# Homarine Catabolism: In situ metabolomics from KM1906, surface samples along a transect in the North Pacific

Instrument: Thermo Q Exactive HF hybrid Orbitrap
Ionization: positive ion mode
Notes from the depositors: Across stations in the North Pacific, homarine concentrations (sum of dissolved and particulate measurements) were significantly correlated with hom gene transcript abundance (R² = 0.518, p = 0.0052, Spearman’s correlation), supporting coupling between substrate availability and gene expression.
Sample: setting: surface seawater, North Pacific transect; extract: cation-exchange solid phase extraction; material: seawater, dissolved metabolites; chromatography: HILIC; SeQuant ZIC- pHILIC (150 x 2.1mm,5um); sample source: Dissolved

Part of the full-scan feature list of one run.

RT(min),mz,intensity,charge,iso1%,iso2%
9.94,294.877,1.6e4,-,-,-
9.94,89.060,1.6e4,-,-,-
9.94,318.939,1.5e4,-,-,-
9.96,84.056,4.0e4,-,-,-
9.96,228.123,1.5e4,-,-,-
9.98,99.056,7.7e4,-,-,-
9.98,97.040,7.6e4,-,-,-
9.98,80.050,7.5e4,-,-,-
9.98,96.056,6.8e4,-,-,-
9.98,85.051,6.5e4,-,-,-
9.98,120.056,4.8e4,-,-,-
9.98,86.097,3.4e4,-,-,-
9.98,73.040,2.7e4,-,-,-
9.98,136.062,2.3e4,-,-,-
9.98,144.081,1.9e4,-,-,-
9.98,212.056,1.8e4,-,-,-
9.98,145.097,1.7e4,-,-,-
9.98,134.097,1.7e4,-,-,-
9.98,114.067,1.6e4,-,-,-
9.98,299.943,1.6e4,-,-,-
9.98,180.982,1.6e4,-,-,-
9.99,96.045,7.2e4,-,-,-
9.99,69.045,3.8e4,-,-,-
9.99,196.061,2.2e4,-,-,-
9.99,188.092,2.0e4,-,-,-
9.99,128.057,1.7e4,-,-,-
9.99,153.077,1.6e4,-,-,-
10.01,150.095,1.8e4,-,-,-
10.01,110.060,1.4e4,-,-,-
10.02,332.186,1.7e4,-,-,-
10.02,71.050,1.7e4,-,-,-
10.02,105.068,1.6e4,-,-,-
10.02,170.118,1.5e4,-,-,-
10.04,422.870,2.5e4,-,-,-
10.04,143.082,2.3e4,-,-,-
10.04,314.147,2.1e4,-,-,-
10.04,318.896,1.8e4,-,-,-
10.04,296.918,1.7e4,-,-,-
10.04,227.201,1.7e4,-,-,-
10.04,124.040,1.5e4,-,-,-
10.05,182.045,4.6e4,-,-,-
10.05,216.095,4.3e4,-,-,-
10.05,70.041,2.1e4,-,-,-
10.05,198.128,1.6e4,-,-,-
10.05,360.324,1.4e4,-,-,-
10.07,210.930,2.0e4,-,-,-
10.07,430.025,1.8e4,-,-,-
10.07,128.107,1.7e4,-,-,-
10.07,159.065,1.6e4,-,-,-
10.08,375.116,2.1e4,-,-,-
10.08,224.113,1.9e4,-,-,-
10.08,253.005,1.9e4,-,-,-
10.10,101.108,4.5e4,-,-,-
10.10,239.026,4.4e4,-,-,-
10.10,416.374,1.5e4,-,-,-
10.10,147.081,1.5e4,-,-,-
10.11,183.161,3.1e4,-,-,-
10.11,205.069,2.4e4,-,-,-
10.13,154.050,4.5e4,-,-,-
10.13,106.972,2.6e4,-,-,-
10.13,487.080,2.2e4,-,-,-
10.13,393.054,1.8e4,-,-,-
10.13,142.996,1.7e4,-,-,-
10.13,179.064,1.7e4,-,-,-
10.13,226.035,1.5e4,-,-,-
10.13,164.971,1.5e4,-,-,-
10.15,257.037,3.6e4,-,-,-
10.15,381.956,2.4e4,-,-,-
10.15,157.170,1.8e4,-,-,-
10.15,209.013,1.6e4,-,-,-
10.16,174.998,2.3e4,-,-,-
10.16,136.039,1.5e4,-,-,-
10.18,317.018,2.7e4,-,-,-
10.18,299.067,2.2e4,-,-,-
10.18,291.965,2.1e4,-,-,-
10.18,157.097,1.9e4,-,-,-
10.18,528.994,1.9e4,-,-,-
10.18,268.118,1.9e4,-,-,-
10.18,114.067,1.7e4,-,-,-
10.18,158.097,1.7e4,-,-,-
10.18,456.884,1.6e4,-,-,-
10.18,92.071,1.5e4,-,-,-
10.18,631.908,1.5e4,-,-,-
10.18,88.022,1.5e4,-,-,-
10.19,297.973,3.3e4,-,-,-
10.19,315.984,3.0e4,-,-,-
10.19,274.910,2.0e4,-,-,-
10.19,224.137,1.6e4,-,-,-
10.19,213.094,1.6e4,-,-,-
10.19,350.994,1.5e4,-,-,-
10.19,170.077,1.5e4,-,-,-
10.22,129.957,1.7e4,-,-,-
10.22,186.197,1.6e4,-,-,-
10.22,227.201,1.6e4,-,-,-
10.24,98.061,1.5e4,-,-,-
10.25,277.987,1.8e4,-,-,-
10.25,105.034,1.8e4,-,-,-
10.25,243.207,1.5e4,-,-,-
10.27,160.982,4.2e4,-,-,-
10.27,180.028,2.3e4,-,-,-
10.27,140.144,2.3e4,-,-,-
10.29,60.058,3.9e4,-,-,-
10.29,182.964,1.8e4,-,-,-
10.29,322.867,1.8e4,-,-,-
10.29,107.086,1.6e4,-,-,-
10.29,476.892,1.6e4,-,-,-
10.29,155.107,1.6e4,-,-,-
10.30,162.076,1.8e4,-,-,-
10.32,158.046,6.0e4,-,-,-
10.32,120.085,3.2e4,-,-,-
10.32,122.085,2.0e4,-,-,-
10.32,173.129,1.9e4,-,-,-
10.32,239.128,1.7e4,-,-,-
10.32,425.267,1.7e4,-,-,-
10.32,97.065,1.6e4,-,-,-
10.32,360.324,1.6e4,-,-,-
10.33,159.077,2.9e4,-,-,-
10.33,123.117,1.7e4,-,-,-
10.33,366.109,1.7e4,-,-,-
10.33,128.144,1.5e4,-,-,-
10.35,203.103,2.8e4,-,-,-
10.35,318.028,1.8e4,-,-,-
10.35,106.053,1.7e4,-,-,-
10.35,165.068,1.6e4,-,-,-
10.36,90.056,4.0e4,-,-,-
10.36,200.968,2.5e4,-,-,-
10.36,130.134,1.9e4,-,-,-
10.36,390.964,1.7e4,-,-,-
10.36,224.071,1.5e4,-,-,-
10.36,342.107,1.5e4,-,-,-
10.38,178.986,3.5e4,-,-,-
10.38,367.072,2.4e4,-,-,-
10.38,134.081,2.2e4,-,-,-
10.38,102.067,1.7e4,-,-,-
10.38,182.048,1.6e4,-,-,-
10.38,159.065,1.6e4,-,-,-
10.38,396.395,1.5e4,-,-,-
10.39,291.069,2.3e4,-,-,-
10.39,165.095,1.8e4,-,-,-
10.39,333.056,1.6e4,-,-,-
10.39,102.034,1.6e4,-,-,-
10.41,141.955,5.9e4,-,-,-
10.41,208.935,4.5e4,-,-,-
10.41,210.076,1.5e4,-,-,-
10.42,230.917,3.2e4,-,-,-
10.42,163.937,2.6e4,-,-,-
10.42,246.099,2.0e4,-,-,-
10.42,318.939,1.8e4,-,-,-
10.42,155.118,1.6e4,-,-,-
10.42,186.197,1.6e4,-,-,-
10.42,259.951,1.4e4,-,-,-
10.44,188.948,1.6e4,-,-,-
10.46,117.139,1.5e4,-,-,-
10.47,176.128,1.7e4,-,-,-
10.49,473.898,1.8e4,-,-,-
10.49,72.045,1.6e4,-,-,-
10.50,120.066,2.4e4,-,-,-
10.50,266.101,2.1e4,-,-,-
10.50,381.298,1.6e4,-,-,-
10.50,241.004,1.5e4,-,-,-
10.52,245.021,3.4e4,-,-,-
10.52,214.984,2.7e4,-,-,-
10.52,183.040,1.4e4,-,-,-
10.53,196.976,1.8e4,-,-,-
10.55,97.017,7.4e4,-,-,-
10.55,354.099,3.6e4,-,-,-
10.55,223.038,3.5e4,-,-,-
10.55,234.134,2.5e4,-,-,-
10.55,240.065,2.3e4,-,-,-
10.55,222.950,2.1e4,-,-,-
10.55,298.909,2.0e4,-,-,-
10.56,168.946,7.5e4,-,-,-
10.56,267.002,3.9e4,-,-,-
10.56,218.045,3.8e4,-,-,-
10.56,84.058,2.6e4,-,-,-
10.56,146.093,1.8e4,-,-,-
10.58,202.922,6.6e4,-,-,-
10.58,318.896,2.1e4,-,-,-
10.58,242.085,2.0e4,-,-,-
10.58,680.481,1.8e4,-,-,-
10.58,189.123,1.5e4,-,-,-
10.58,158.081,1.5e4,-,-,-
10.60,186.953,3.8e4,-,-,-
10.60,402.885,3.3e4,-,-,-
10.60,360.852,2.0e4,-,-,-
10.60,457.880,1.7e4,-,-,-
10.60,198.149,1.5e4,-,-,-
10.60,244.061,1.5e4,-,-,-
10.60,366.373,1.5e4,-,-,-
10.61,137.984,8.6e4,-,-,-
10.61,256.264,5.9e4,-,-,-
10.61,158.986,5.9e4,-,-,-
10.61,139.988,5.5e4,-,-,-
10.61,382.130,3.4e4,-,-,-
10.61,259.170,2.2e4,-,-,-
10.61,244.264,2.0e4,-,-,-
10.61,141.984,2.0e4,-,-,-
10.61,288.290,2.0e4,-,-,-
10.61,248.164,1.8e4,-,-,-
10.61,340.349,1.7e4,-,-,-
10.61,193.134,1.7e4,-,-,-
10.61,278.212,1.7e4,-,-,-
10.61,477.869,1.6e4,-,-,-
10.61,332.186,1.5e4,-,-,-
10.61,436.343,1.5e4,-,-,-
10.63,238.108,1.8e4,-,-,-
10.63,304.900,1.5e4,-,-,-
10.65,186.944,2.0e4,-,-,-
10.65,314.886,1.8e4,-,-,-
10.66,234.918,7.1e4,-,-,-
10.66,268.893,2.1e4,-,-,-
10.66,380.859,2.1e4,-,-,-
10.68,157.170,1.6e4,-,-,-
10.69,123.056,3.7e4,-,-,-
10.69,107.061,3.3e4,-,-,-
10.69,77.039,3.0e4,-,-,-
10.69,86.097,2.4e4,-,-,-
10.69,84.045,1.9e4,-,-,-
10.69,144.081,1.7e4,-,-,-
10.71,85.051,5.4e4,-,-,-
10.71,96.056,5.3e4,-,-,-
10.71,252.144,4.4e4,-,-,-
10.71,252.046,2.2e4,-,-,-
10.71,230.175,1.8e4,-,-,-
10.71,105.034,1.8e4,-,-,-
10.71,333.056,1.6e4,-,-,-
10.71,73.040,1.6e4,-,-,-
10.71,219.936,1.6e4,-,-,-
10.72,120.973,2.1e4,-,-,-
10.72,99.092,1.9e4,-,-,-
10.74,120.056,3.8e4,-,-,-
10.74,369.135,2.6e4,-,-,-
10.74,91.051,2.6e4,-,-,-
10.75,169.022,1.9e4,-,-,-
10.75,396.395,1.7e4,-,-,-
10.75,128.107,1.6e4,-,-,-
10.75,110.060,1.5e4,-,-,-
10.75,210.076,1.5e4,-,-,-
10.75,108.081,1.5e4,-,-,-
10.77,210.197,2.2e4,-,-,-
10.77,206.102,1.5e4,-,-,-
10.79,73.085,1.9e4,-,-,-
10.79,115.087,1.6e4,-,-,-
10.79,130.061,1.5e4,-,-,-
10.80,100.040,1.7e4,-,-,-
10.80,98.061,1.6e4,-,-,-
10.80,89.060,1.5e4,-,-,-
10.82,92.071,1.8e4,-,-,-
10.82,131.163,1.6e4,-,-,-
10.82,97.065,1.6e4,-,-,-
10.83,357.099,2.1e4,-,-,-
10.83,128.082,1.6e4,-,-,-
10.83,436.342,1.5e4,-,-,-
10.85,153.077,1.8e4,-,-,-
10.86,77.039,3.0e4,-,-,-
10.86,250.047,2.4e4,-,-,-
10.86,135.096,1.6e4,-,-,-
10.88,171.074,3.9e4,-,-,-
10.88,129.041,3.1e4,-,-,-
10.88,189.985,2.0e4,-,-,-
10.88,249.013,1.9e4,-,-,-
10.88,325.033,1.8e4,-,-,-
10.89,214.003,5.1e4,-,-,-
10.89,90.056,4.4e4,-,-,-
10.89,111.069,4.0e4,-,-,-
10.89,279.975,2.4e4,-,-,-
10.89,261.144,2.1e4,-,-,-
10.89,173.005,2.1e4,-,-,-
10.89,369.958,1.8e4,-,-,-
10.89,385.099,1.7e4,-,-,-
10.89,151.023,1.7e4,-,-,-
10.89,141.091,1.6e4,-,-,-
10.89,140.143,1.5e4,-,-,-
10.91,529.928,1.7e4,-,-,-
10.93,215.038,3.7e4,-,-,-
10.93,94.078,2.6e4,-,-,-
10.93,142.996,1.6e4,-,-,-
10.94,245.113,4.3e4,-,-,-
10.94,107.086,1.9e4,-,-,-
10.94,174.113,1.8e4,-,-,-
10.94,102.067,1.8e4,-,-,-
10.94,340.349,1.8e4,-,-,-
10.94,169.122,1.6e4,-,-,-
10.94,155.118,1.5e4,-,-,-
10.94,209.021,1.5e4,-,-,-
10.97,147.074,3.3e4,-,-,-
10.97,243.109,2.3e4,-,-,-
10.97,176.007,2.2e4,-,-,-
10.97,179.064,1.7e4,-,-,-
10.97,212.165,1.6e4,-,-,-
10.97,194.997,1.4e4,-,-,-
10.99,156.077,4.2e4,-,-,-
10.99,274.996,1.8e4,-,-,-
10.99,259.951,1.7e4,-,-,-
10.99,151.097,1.7e4,-,-,-
10.99,198.128,1.6e4,-,-,-
10.99,536.781,1.6e4,-,-,-
10.99,171.051,1.5e4,-,-,-
11.00,474.894,6.9e4,-,-,-
11.00,316.189,4.0e4,-,-,-
11.00,469.939,3.7e4,-,-,-
11.00,137.038,3.6e4,-,-,-
11.00,132.043,3.0e4,-,-,-
11.00,196.976,2.1e4,-,-,-
11.00,131.051,2.1e4,-,-,-
11.00,193.056,1.9e4,-,-,-
11.00,354.940,1.9e4,-,-,-
11.00,159.065,1.8e4,-,-,-
11.00,473.898,1.8e4,-,-,-
11.00,174.994,1.8e4,-,-,-
11.00,154.025,1.5e4,-,-,-
11.00,384.359,1.5e4,-,-,-
11.02,261.121,4.6e4,-,-,-
11.02,234.070,1.7e4,-,-,-
11.02,425.267,1.4e4,-,-,-
11.04,360.324,1.5e4,-,-,-
11.05,552.871,3.3e4,-,-,-
11.05,479.865,2.3e4,-,-,-
11.05,102.034,2.2e4,-,-,-
11.05,432.917,1.8e4,-,-,-
11.05,196.061,1.7e4,-,-,-
11.07,218.045,6.0e4,-,-,-
11.07,63.064,3.4e4,-,-,-
11.07,140.037,1.9e4,-,-,-
11.08,352.909,4.8e4,-,-,-
11.08,329.280,2.1e4,-,-,-
11.08,411.056,1.7e4,-,-,-
11.08,476.891,1.6e4,-,-,-
11.08,169.086,1.6e4,-,-,-
11.08,547.916,1.5e4,-,-,-
11.08,252.046,1.5e4,-,-,-
11.10,274.932,1.9e4,-,-,-
11.10,151.062,1.7e4,-,-,-
11.10,113.060,1.5e4,-,-,-
11.10,115.051,1.5e4,-,-,-
11.11,278.995,4.0e4,-,-,-
11.11,395.920,3.6e4,-,-,-
11.11,477.869,1.7e4,-,-,-
11.11,164.971,1.6e4,-,-,-
11.13,478.866,6.5e4,-,-,-
11.13,416.848,5.3e4,-,-,-
11.13,397.916,3.1e4,-,-,-
11.13,193.095,2.4e4,-,-,-
11.13,390.964,2.1e4,-,-,-
11.13,108.081,1.8e4,-,-,-
11.13,413.872,1.7e4,-,-,-
11.13,133.061,1.6e4,-,-,-
11.15,129.066,3.1e4,-,-,-
11.15,186.197,1.5e4,-,-,-
11.16,358.877,3.0e4,-,-,-
11.16,66.035,1.6e4,-,-,-
11.16,277.961,1.5e4,-,-,-
11.18,124.043,2.6e4,-,-,-
11.18,475.894,2.4e4,-,-,-
11.19,398.913,1.9e4,-,-,-
11.19,198.128,1.5e4,-,-,-
11.21,294.973,5.7e4,-,-,-
11.21,194.045,3.8e4,-,-,-
11.21,204.098,1.6e4,-,-,-
11.21,148.061,1.5e4,-,-,-
11.21,276.928,1.5e4,-,-,-
11.22,210.998,8.8e4,-,-,-
11.22,353.906,3.9e4,-,-,-
11.22,574.853,1.7e4,-,-,-
11.22,252.025,1.6e4,-,-,-
11.22,416.374,1.6e4,-,-,-
11.22,155.118,1.5e4,-,-,-
11.24,438.830,3.2e4,-,-,-
11.24,244.061,1.8e4,-,-,-
11.24,169.122,1.7e4,-,-,-
11.24,164.981,1.6e4,-,-,-
11.24,289.249,1.5e4,-,-,-
11.24,256.166,1.5e4,-,-,-
11.24,219.936,1.5e4,-,-,-
11.26,240.087,1.8e4,-,-,-
11.26,381.298,1.7e4,-,-,-
11.26,140.143,1.5e4,-,-,-
11.27,253.946,2.4e4,-,-,-
11.27,392.961,1.8e4,-,-,-
11.29,259.951,2.1e4,-,-,-
11.29,167.034,1.7e4,-,-,-
11.29,354.906,1.5e4,-,-,-
11.30,232.980,2.3e4,-,-,-
11.30,148.035,1.6e4,-,-,-
11.30,84.045,1.5e4,-,-,-
11.32,314.887,1.6e4,-,-,-
11.32,431.884,1.6e4,-,-,-
11.32,304.248,1.5e4,-,-,-
11.32,480.862,1.5e4,-,-,-
11.33,338.870,4.2e4,-,-,-
11.33,556.843,2.5e4,-,-,-
11.33,374.853,1.7e4,-,-,-
11.33,129.957,1.7e4,-,-,-
11.33,154.086,1.7e4,-,-,-
11.33,379.862,1.7e4,-,-,-
11.33,159.065,1.5e4,-,-,-
11.35,162.985,2.6e4,-,-,-
11.35,220.926,2.1e4,-,-,-
11.35,353.266,1.6e4,-,-,-
11.37,60.058,4.1e4,-,-,-
